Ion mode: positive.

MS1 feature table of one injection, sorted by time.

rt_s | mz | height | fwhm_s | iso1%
253 | 858.534 | 1.5e4 | 2 | -
253 | 859.526 | 1.5e4 | 2 | -
253 | 625.820 | 1.4e4 | 2 | -
253 | 625.674 | 1.4e4 | 2 | -
253 | 859.325 | 1.3e4 | 2 | -
253 | 850.131 | 1.3e4 | 2 | -
253 | 727.446 | 1.1e4 | 2 | -
253 | 616.813 | 1.0e4 | 2 | -
253 | 719.938 | 9.8e3 | 2 | -
253 | 624.683 | 2.4e4 | 2 | -
253 | 625.389 | 2.3e4 | 2 | -
253 | 624.825 | 2.1e4 | 2 | -
253 | 631.679 | 2.1e4 | 2 | -
253 | 624.540 | 2.0e4 | 2 | -
253 | 618.250 | 2.0e4 | 2 | -
253 | 625.246 | 2.0e4 | 2 | -
253 | 631.822 | 1.8e4 | 2 | -
253 | 625.533 | 1.8e4 | 2 | -
253 | 630.973 | 1.8e4 | 2 | -
253 | 624.970 | 1.6e4 | 2 | -
253 | 725.790 | 1.6e4 | 2 | 98
253 | 867.338 | 1.5e4 | 2 | -
253 | 725.625 | 1.4e4 | 2 | -
253 | 733.953 | 1.3e4 | 2 | -
253 | 625.957 | 1.3e4 | 2 | -
253 | 626.101 | 1.3e4 | 2 | -
253 | 471.182 | 1.2e4 | 2 | -
253 | 740.463 | 1.2e4 | 2 | -
253 | 867.139 | 1.1e4 | 2 | -
253 | 876.145 | 1.0e4 | 2 | -
253 | 618.112 | 9.7e3 | 1 | -
253 | 877.133 | 9.0e3 | 2 | -
253 | 622.814 | 8.6e3 | 2 | -
253 | 876.933 | 8.3e3 | 2 | -
253 | 875.946 | 8.3e3 | 2 | -
253 | 722.950 | 7.6e3 | 1 | -
253 | 734.290 | 7.3e3 | 2 | -
253 | 631.534 | 1.8e4 | 2 | -
253 | 637.828 | 1.6e4 | 2 | 46
253 | 630.827 | 1.6e4 | 2 | -
